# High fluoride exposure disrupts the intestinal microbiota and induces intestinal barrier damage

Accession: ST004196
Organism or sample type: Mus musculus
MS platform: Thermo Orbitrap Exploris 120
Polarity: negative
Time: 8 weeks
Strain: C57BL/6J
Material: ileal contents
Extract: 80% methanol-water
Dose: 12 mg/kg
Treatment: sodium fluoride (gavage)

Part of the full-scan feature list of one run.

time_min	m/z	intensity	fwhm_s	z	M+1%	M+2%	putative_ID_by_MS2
4.67	499.7515	4.4e6	3	2	53	-
4.68	453.2846	1.1e8	3	1	28	5
4.68	813.5498	1.7e7	2	1	54	-
4.68	815.5635	8.0e6	2	1	39	14
4.68	906.5729	7.4e6	3	1	54	18
4.68	500.7589	4.8e6	3	2	43	-
4.68	407.2802	7.2e6	3	1	28	6
4.68	554.3150	4.7e6	6	-	-	-
4.68	327.2169	4.1e6	5	1	19	-	C18H31O5-
4.69	100.9333	1.2e7	4	-	-	-
4.70	498.2877	4.7e8	11	1	30	-
4.70	957.5043	1.9e7	3	1	52	17
4.70	911.4988	1.2e7	3	1	50	16
4.71	598.2134	8.7e6	12	1	37	13
4.72	795.4518	1.4e7	3	1	46	12	C42H67O14-
4.73	100.9334	1.1e7	2	-	-	-
4.74	531.2986	1.1e7	7	1	30	-
4.75	329.2326	6.3e6	3	1	21	2
4.76	288.6189	7.7e6	28	-	-	-
4.76	451.2691	6.7e6	3	1	27	-	C25H39O7-
4.77	313.2377	1.8e7	3	1	19	2
4.77	221.0813	1.2e7	3	1	13	-
4.78	413.1804	3.1e6	2	1	21	-	C20H29O9-
4.78	765.4415	6.2e6	2	1	46	12
4.79	463.3054	6.1e6	3	1	28	-	C27H43O6-
4.79	556.3306	5.6e6	7	1	32	8
4.79	509.3107	5.2e6	3	1	33	5	C28H45O8-
4.80	144.9231	8.6e6	19	-	-	-
4.81	525.2518	4.9e6	6	1	32	-
4.81	985.4993	6.6e6	2	1	52	24
4.85	501.3209	1.6e7	3	1	34	6
4.85	371.2064	4.8e7	2	1	22	3	C19H31O7-
4.85	471.1318	5.4e6	2	1	30	10
4.85	91.0035	5.0e6	48	-	-	-
4.88	451.2691	5.8e6	3	1	30	-	C25H39O7-
4.89	524.2983	1.6e7	40	1	26	5	LPS 18:0, C24H48NO9P [M-H]-
4.90	117.9284	3.1e6	5	-	-	-
4.90	315.2533	3.3e6	2	1	21	-
4.91	461.2896	3.3e6	3	1	29	-	C27H41O6-
4.91	453.2843	2.3e8	3	1	28	5
4.91	815.5656	5.9e7	2	1	51	17
4.91	100.9334	1.6e7	10	-	-	-
4.91	525.2150	1.3e7	3	1	33	9
4.91	144.9231	1.2e7	4	1	1	-
4.91	507.2046	5.4e6	2	1	37	10
4.91	500.7596	4.6e6	3	2	63	-
4.91	851.5426	3.9e6	2	1	55	46	C48H80ClO10-
4.91	239.0591	3.4e6	3	-	-	-
4.92	407.2790	9.8e7	3	1	25	4
4.92	443.2559	1.4e7	3	1	27	31
4.92	216.8533	5.2e6	64	-	-	-
4.93	465.3216	3.4e6	3	1	33	-
4.94	134.8943	7.0e6	37	-	-	-
4.97	144.9231	1.1e7	1	-	-	-
4.97	134.8943	7.4e6	2	-	-	-
4.97	437.2899	4.2e6	3	1	28	5
4.97	117.9284	3.3e6	2	-	-	-
4.97	549.2696	3.2e6	3	1	30	6	C29H41O10-
4.98	327.2170	6.6e6	3	1	19	-	C18H31O5-
4.98	483.2720	4.9e6	27	-	-	-	LPG 16:0, C22H45O9P [M-H]-
5.00	527.2675	4.1e6	8	1	32	-
5.01	144.9231	1.1e7	2	-	-	-
5.02	117.9284	3.7e6	1	-	-	-
5.04	134.8943	9.6e6	4	-	-	-
5.05	144.9231	1.3e7	3	-	-	-
5.06	499.3063	7.2e6	3	1	33	7
5.06	554.3478	3.2e6	3	1	38	8
5.09	435.3329	2.6e7	2	1	26	4	C24H43N4O3-
5.10	313.2375	1.4e8	3	1	20	2	C18H33O4-
5.10	134.8943	1.4e7	4	-	-	-
5.10	413.1626	9.7e6	2	1	29	6
5.10	349.2140	8.0e6	3	1	20	33
5.11	311.2221	6.1e6	4	1	20	10	C18H31O4-
5.11	117.9284	4.8e6	5	1	9	-
5.11	459.3330	4.0e6	2	1	28	-
5.13	385.2219	7.4e7	3	1	22	3	C20H33O7-
5.14	485.1474	9.0e6	3	1	33	11
5.17	463.3054	1.5e7	3	1	30	-	C27H43O6-
5.18	144.9231	1.6e7	8	-	-	-
5.18	381.1728	1.3e7	15	1	28	-
5.18	117.9284	4.3e6	7	-	-	-
5.22	631.3478	3.9e6	3	1	37	14
5.25	400.1468	5.4e6	16	1	28	33
5.25	313.2377	1.0e7	4	1	20	2
5.27	437.3487	7.0e6	2	1	28	4
5.32	144.9231	1.4e7	1	-	-	-
5.33	134.8943	7.9e6	3	-	-	-
5.34	311.2221	1.8e7	3	1	20	-	C18H31O4-
5.36	144.9231	1.5e7	3	-	-	-
5.38	398.2651	7.4e6	3	1	22	3	C20H36N3O5-
5.38	134.8944	6.9e6	3	-	-	-
5.40	466.3070	6.1e6	65	1	10	5
5.40	144.9231	1.4e7	2	-	-	-
5.40	487.3267	3.6e6	2	1	27	6	C26H47O8-
5.40	359.2218	3.1e6	8	1	26	-
5.43	134.8944	6.5e6	2	-	-	-
5.44	437.2899	7.3e6	2	1	28	5	C25H41O6-
5.45	495.3641	4.3e6	24	-	-	-
5.46	134.8944	6.6e6	3	-	-	-
5.46	117.9284	3.1e6	6	-	-	-
5.47	494.3606	1.5e7	24	-	-	-
5.47	476.2775	3.1e6	2	1	24	4
5.48	311.2222	4.0e6	3	1	19	-	C18H31O4-
5.48	293.2116	3.6e6	4	1	19	-	C18H29O3-
5.49	564.3299	4.5e6	3	1	33	7	LPC 18:2, C26H50NO7P [M+HCOO]-
5.51	577.3736	6.3e6	3	1	37	8	C33H53O8-
5.52	437.2899	5.1e6	2	1	27	5	C25H41O6-
5.52	391.2843	3.3e6	2	1	27	-
5.52	144.9231	1.7e7	8	-	-	-
5.52	134.8944	7.2e6	3	-	-	-
5.52	309.2065	5.9e6	4	1	20	-	C18H29O4-
5.53	117.9284	3.4e6	15	-	-	-
5.53	115.9205	3.2e6	5	-	-	-
5.55	295.2272	4.4e6	3	1	18	2	C18H31O3-
5.59	540.3301	3.6e6	3	1	29	5
5.59	115.9205	3.8e6	4	-	-	-
5.60	311.2221	3.0e7	2	1	20	2	C18H31O4-
5.61	134.8944	6.8e6	4	-	-	-
5.61	271.2273	3.3e6	3	1	18	-	C16H31O3-
5.62	269.1542	5.6e6	2	1	17	-	C18H21O2-
5.62	144.9231	1.8e7	5	-	-	-
5.65	452.2772	9.3e6	2	1	25	4	LPE 16:0, C21H44NO7P [M-H]-
5.67	575.3580	5.6e6	2	1	36	-
5.68	540.3295	2.6e7	3	1	28	6
5.68	134.8944	6.5e6	3	-	-	-
5.69	115.9205	5.1e6	6	-	-	-
5.70	295.2272	3.1e7	2	1	20	2	C18H31O3-
5.71	134.8944	7.6e6	2	-	-	-
5.73	343.2269	4.5e6	10	1	23	-
5.74	407.1886	3.1e6	8	-	-	-
5.74	319.2272	5.2e6	3	1	21	3	C20H31O3-
5.77	407.2906	7.4e6	3	1	25	4
5.77	101.9335	3.9e6	7	-	-	-
5.78	134.8944	1.1e7	4	-	-	-
5.78	444.3110	1.1e7	2	1	29	4	C27H42NO4-
5.80	458.0841	3.4e6	3	1	20	87
5.80	297.2427	1.2e8	3	1	20	2
5.80	144.9231	3.6e7	12	-	-	-
5.80	397.1677	2.1e7	2	1	29	5
5.80	134.8944	1.9e7	3	-	-	-
5.80	101.9335	5.3e6	3	-	-	-
5.80	333.2194	4.4e6	2	1	25	34
5.80	117.9284	4.1e6	5	-	-	-
5.80	416.1417	3.8e6	3	1	28	33
5.80	595.4932	3.3e6	2	1	35	10	C36H67O6-
5.81	393.2748	9.9e6	2	1	22	4	C22H37N2O4-
5.84	440.2798	3.5e6	2	1	31	5	C27H38NO4-
5.85	293.2116	3.3e6	3	1	17	-
5.88	101.9335	4.0e6	3	-	-	-
5.88	337.2377	3.4e6	2	1	22	3	C20H33O4-
5.89	284.2226	4.2e6	2	1	15	-	C16H31NO3 [M-H]-
5.91	465.2846	5.3e6	2	1	36	-
5.91	343.2269	3.3e6	2	1	26	-
5.94	134.8944	8.6e6	5	-	-	-
5.96	197.8076	2.2e7	28	1	2	47
5.96	195.8106	1.9e7	27	-	-	-
5.96	366.2640	1.4e7	2	1	23	3	C21H36NO4-
5.96	136.8914	6.6e6	2	-	-	-
5.96	466.1894	3.6e6	3	1	29	7
5.99	117.9284	4.3e6	11	-	-	-
6.00	337.1106	3.4e6	2	1	21	-
6.01	457.2254	1.1e7	4	1	32	7
6.01	283.1698	6.2e6	2	1	23	-	C19H23O2-
6.01	98.9390	3.7e6	3	-	-	-
6.01	518.1418	3.1e6	7	-	-	-
6.02	134.8944	3.4e7	4	-	-	-
6.02	136.8915	1.1e7	4	-	-	-
6.02	117.9284	4.8e6	11	-	-	-
6.02	144.9231	5.1e7	9	-	-	-
6.02	145.9233	5.6e6	23	-	-	-
6.04	144.9231	4.8e7	5	-	-	-
6.04	311.2010	2.4e7	2	1	21	3
6.04	369.1730	5.9e6	6	1	26	5
6.06	593.3686	4.7e6	2	1	37	8	C33H53O9-
6.06	466.2948	3.4e6	1	-	-	-
6.07	404.2797	3.2e6	2	1	24	-
6.07	542.2206	3.8e6	2	1	43	11
6.07	347.1706	3.4e6	2	1	21	8
6.08	442.2953	2.7e7	2	1	29	5	C27H40NO4-
6.08	380.2797	8.3e6	2	1	23	5	C22H38NO4-
6.10	134.8944	2.1e7	1	-	-	-
6.10	476.2774	5.0e6	29	-	-	-	C23H43NO7P-
6.13	360.2535	5.4e6	2	1	25	3
6.15	336.2537	1.9e7	2	1	22	2
6.15	436.1787	4.4e6	2	1	32	6
6.16	144.9231	4.2e7	3	-	-	-
6.16	136.8914	7.3e6	3	-	-	-
6.16	134.8944	2.5e7	3	-	-	-
6.18	98.9390	3.3e6	6	-	-	-
6.19	144.9231	4.7e7	2	-	-	-
6.19	134.8944	3.3e7	2	-	-	-
6.19	358.2508	1.2e7	2	1	22	32
6.19	368.2797	5.5e6	2	1	21	2
6.20	134.8944	3.5e7	1	-	-	-
6.20	136.8914	1.2e7	3	-	-	-
6.21	480.3085	2.2e7	4	1	26	5
6.24	144.9231	5.0e7	2	-	-	-
6.25	134.8944	3.1e7	3	-	-	-
6.25	136.8915	9.6e6	5	-	-	-
6.27	350.2691	6.9e6	2	1	22	3
6.28	117.9284	3.5e6	4	-	-	-
6.29	568.3611	8.6e6	6	1	30	-	LPC 18:0, C26H54NO7P [M+HCOO]-
6.30	98.9390	3.7e6	4	-	-	-
6.30	134.8944	2.9e7	2	-	-	-
6.31	144.9231	5.5e7	4	-	-	-
6.32	448.2848	4.5e6	2	1	34	5	C29H38NO3-
6.34	134.8943	2.9e7	2	-	-	-
6.34	424.2847	1.4e7	2	1	28	5	C27H38NO3-
6.34	136.8914	9.7e6	1	-	-	-
6.35	144.9231	5.9e7	2	-	-	-
6.35	145.9233	6.5e6	5	-	-	-
6.35	524.2101	6.1e6	2	1	39	9
6.36	117.9284	4.1e6	6	-	-	-
6.36	144.9231	6.6e7	4	-	-	-
6.36	401.1416	9.9e6	3	1	31	5
6.36	136.8914	9.4e6	2	-	-	-
6.38	444.3111	4.0e6	2	1	32	5
6.42	325.2166	5.7e6	3	1	24	3	C22H29O2-
6.42	434.2725	4.0e6	2	1	27	-	C25H40NO3S-
6.43	621.4362	9.5e6	5	1	40	10	C36H61O8-
6.43	382.2952	3.6e6	2	1	25	-
6.44	144.9231	9.0e7	2	-	-	-
6.44	377.1415	2.2e7	2	1	28	5
6.44	145.9233	1.0e7	4	-	-	-
6.44	98.9390	6.5e6	4	-	-	-
6.44	117.9284	6.0e6	4	1	7	-
6.44	134.8944	2.8e7	4	-	-	-
6.44	128.0099	4.3e6	35	-	-	-	C3H2N3O3-
6.46	410.2725	1.2e7	2	1	26	4	C23H40NO3S-
6.46	510.1978	8.5e6	2	1	33	9
6.46	136.8914	7.9e6	1	-	-	-
6.47	363.2018	4.2e6	2	1	27	7
6.49	136.8914	8.5e6	1	-	-	-
6.49	271.2273	1.7e7	3	1	17	2	C16H31O3-
6.50	402.3004	4.0e6	2	1	28	5	C25H40NO3-
6.51	136.8914	9.6e6	2	-	-	-
6.51	338.2693	3.2e6	2	1	24	2
6.51	134.8943	3.1e7	3	-	-	-
6.52	474.3004	1.0e7	2	1	31	6	C31H40NO3-
6.52	574.2257	5.1e6	2	1	44	12
6.55	117.9284	4.8e6	3	-	-	-
6.55	134.8944	3.7e7	2	-	-	-
6.55	135.8945	4.1e6	51	1	8	35
6.56	427.1572	4.7e7	2	1	32	6
6.56	378.3003	1.3e7	2	1	23	4
6.56	478.2257	6.2e6	2	1	34	9
6.56	327.2322	5.8e6	2	1	24	3
6.56	440.3160	5.3e6	2	1	32	6	C28H42NO3-
6.56	144.9231	8.4e7	3	-	-	-
6.57	136.8914	1.2e7	4	-	-	-
6.57	145.9233	9.3e6	5	-	-	-
6.61	550.2256	4.0e6	2	1	43	11
6.61	450.3003	1.4e7	2	1	33	6	C29H40NO3-
6.63	423.3258	5.6e6	4	1	32	6	C29H43O2-
6.66	144.9231	6.6e7	2	-	-	-
6.66	416.3159	5.5e6	3	1	28	4
6.67	426.3001	6.7e7	3	1	30	5	C27H40NO3-
6.67	853.6080	5.6e6	2	1	58	20	C54H81N2O6-
6.68	526.2254	3.2e7	2	1	40	10
6.68	462.2770	8.7e6	3	1	27	29
6.69	327.2897	5.9e6	6	1	24	4	C20H39O3-
6.69	144.9231	1.1e8	2	-	-	-
6.69	403.1570	6.9e7	2	1	32	5
6.69	145.9232	1.2e7	6	-	-	-
6.69	136.8914	1.1e7	7	-	-	-
6.69	117.9284	5.7e6	3	-	-	-
6.69	401.1627	3.8e6	2	1	21	-
6.70	134.8943	3.6e7	5	-	-	-
6.71	492.2413	5.4e6	2	1	33	7
6.72	392.3159	1.7e7	3	1	24	4
6.74	491.3402	2.2e7	9	1	39	-
6.74	537.3458	6.4e6	8	1	42	13
6.76	134.8943	3.3e7	6	-	-	-
6.76	136.8914	1.1e7	6	-	-	-
6.77	429.1730	5.0e6	2	1	35	4
6.78	527.3172	5.0e6	4	1	39	48
6.79	383.1883	2.2e8	6	1	30	4
6.79	381.1939	1.1e7	6	1	20	-
6.79	619.4204	3.1e6	5	1	39	-
6.79	778.5669	6.0e6	5	1	50	-	C41H80NO12-
6.80	100.9334	2.2e8	12	-	-	-
6.80	117.9284	1.5e7	3	-	-	-
6.80	98.9390	1.0e7	5	-	-	-
6.80	571.2569	7.1e6	3	1	38	10
6.80	146.9215	4.6e6	11	-	-	-
6.80	471.3317	5.2e7	3	1	29	5	C26H47O7-
6.80	327.2897	5.2e6	4	1	27	-	C20H39O3-
6.80	399.3470	4.6e6	4	1	30	-
6.80	397.3676	8.3e6	4	1	27	-	C25H49O3-
6.80	439.3782	7.2e6	5	-	-	-	C27H51O4-
6.80	616.4609	4.5e6	6	1	35	-	C34H66NO6S-
6.81	614.5353	8.8e6	5	1	45	-
6.81	353.3050	8.0e6	4	-	-	-	C22H41O3-
6.81	217.8534	4.7e6	3	1	6	-
6.81	379.1570	2.1e8	3	1	29	4
6.81	465.3033	1.4e8	4	1	32	3
6.81	216.8533	2.1e7	3	-	-	-
6.81	279.2323	1.5e7	2	1	19	-
6.81	377.1628	1.1e7	3	1	19	-
6.81	231.9312	7.4e6	4	-	-	-
6.81	283.2636	6.0e6	3	1	19	-
6.81	426.3003	5.9e6	5	1	37	-
6.81	383.3519	4.9e6	4	-	-	-
6.81	285.2428	3.4e6	3	1	19	-
6.82	369.3364	3.2e7	4	-	-	-	C23H45O3-
6.82	476.2772	8.5e6	5	1	27	5	C23H43NO7P-
6.82	142.9287	7.2e6	12	-	-	-
6.82	600.5197	5.8e6	4	1	46	-	C35H70NO6-
6.82	339.1989	4.6e6	5	1	27	-
6.82	116.9214	3.7e6	1	-	-	-
6.82	411.3834	3.4e6	5	1	32	-	C26H51O3-
6.82	101.9335	2.5e7	17	-	-	-
6.82	265.1473	2.1e7	6	1	14	2	C12H26O4S [M-H]-
6.82	132.9232	1.3e7	11	-	-	-
6.82	555.2719	6.1e6	5	1	31	-	LPG 22:6, C28H45O9P [M-H]-
6.82	493.3369	3.1e6	9	-	-	-
6.83	574.4504	4.9e6	5	1	35	-
6.83	370.3398	8.4e6	4	1	13	-
6.83	588.4654	3.4e6	5	-	-	-
6.83	834.6293	3.1e6	9	-	-	-	C45H88NO12-
6.84	452.3160	2.5e7	2	1	30	5
6.84	582.5091	8.5e6	6	1	41	18	C35H68NO5-
6.84	144.9231	1.5e8	10	-	-	-
6.84	117.9284	1.6e7	5	1	8	-
6.84	102.9318	5.9e6	12	-	-	-
6.84	118.9266	3.8e6	7	-	-	-
6.85	116.9283	1.4e8	7	-	-	-
6.85	114.9338	6.7e6	7	-	-	-
6.85	724.4576	3.2e6	2	1	53	22
6.86	115.9205	4.1e7	19	1	11	-
6.86	429.1939	3.2e7	3	1	30	8
6.86	145.9232	1.6e7	13	-	-	-
6.87	98.9389	1.1e7	8	-	-	-
6.87	412.2881	6.6e6	3	1	27	-
6.88	604.5065	3.1e6	3	1	36	33
6.88	572.4804	4.4e6	3	1	40	30
6.90	527.3171	4.9e6	8	1	39	-
6.91	379.2329	1.8e8	3	1	26	6
6.91	369.2044	2.5e7	3	1	22	37
6.91	333.2279	2.4e7	3	1	20	5
6.93	117.9284	3.3e6	2	-	-	-
6.95	134.8943	3.0e7	3	-	-	-
7.00	355.3206	2.4e7	8	1	23	3
7.00	136.8914	1.1e7	1	-	-	-
7.00	455.2459	6.7e6	5	1	33	7
7.00	409.2041	4.7e6	4	1	28	4
7.00	117.9284	3.5e6	4	-	-	-
7.00	144.9230	8.7e7	3	-	-	-
7.00	134.8943	3.5e7	3	-	-	-
7.00	135.8945	3.6e6	17	1	9	35
7.01	405.1728	8.7e6	3	1	27	5
7.01	116.9208	3.3e6	10	-	-	-
7.02	117.9284	3.6e6	5	-	-	-
7.03	134.8943	3.2e7	3	-	-	-
7.07	144.9231	5.7e7	4	-	-	-
7.11	134.8943	2.7e7	4	-	-	-
7.11	136.8914	8.8e6	5	-	-	-
7.12	381.3363	2.2e7	9	1	27	-
7.13	481.2618	4.0e6	11	-	-	-
7.17	428.3160	1.2e7	3	1	30	5	C27H42NO3-
7.17	528.2413	3.9e6	3	1	44	11
7.17	383.1884	8.5e6	1	1	29	3
7.17	379.1572	4.3e6	1	1	27	-
7.18	312.8354	3.3e6	28	-	-	-
7.23	134.8943	2.6e7	3	-	-	-
7.23	136.8914	8.2e6	2	-	-	-
7.24	431.1885	1.4e7	3	1	32	6
7.26	411.2198	8.0e6	4	1	28	-
7.27	98.9389	7.5e6	2	-	-	-
7.29	394.3317	6.1e6	3	1	27	4	C24H44NO3-
7.29	443.2460	6.1e6	4	1	35	8
7.29	572.4805	3.5e6	4	1	37	25
7.29	112.9854	4.4e6	16	-	-	-
7.29	118.9266	3.2e6	4	-	-	-
7.30	100.9334	1.8e8	6	1	0	3
7.30	355.1570	1.5e8	3	1	27	3
7.30	144.9231	1.3e8	4	-	-	-
7.30	116.9283	1.1e8	4	-	-	-
7.30	101.9335	2.0e7	6	1	5	-
7.30	383.3521	1.9e7	3	1	26	4	C24H47O3-
7.30	145.9233	1.4e7	6	1	10	-
7.30	117.9284	1.3e7	3	1	8	-
7.30	132.9232	1.1e7	6	-	-	-
7.30	98.9390	8.6e6	4	-	-	-
7.30	353.1627	7.8e6	3	1	21	-
7.30	142.9287	6.1e6	6	-	-	-
7.30	114.9338	5.3e6	4	-	-	-
7.30	582.5092	4.2e6	3	1	41	-	C35H68NO5-
7.30	555.2719	3.4e6	5	1	37	-	LPG 22:6, C28H45O9P [M-H]-
7.30	231.9312	5.9e6	5	-	-	-
7.31	128.0099	6.5e6	5	1	4	-	C3H2N3O3-
7.31	607.4205	5.1e6	5	1	38	-
7.32	134.8944	2.2e7	5	-	-	-
7.39	340.8585	2.3e7	2	1	5	76
7.39	146.9231	7.8e6	3	1	3	39
7.39	490.7847	7.2e6	2	1	12	50
7.39	488.7891	6.1e6	2	1	9	-
7.39	344.8500	5.3e6	2	1	10	22
7.40	192.9285	1.1e7	3	1	3	39
7.42	338.8582	4.9e6	3	-	-	-
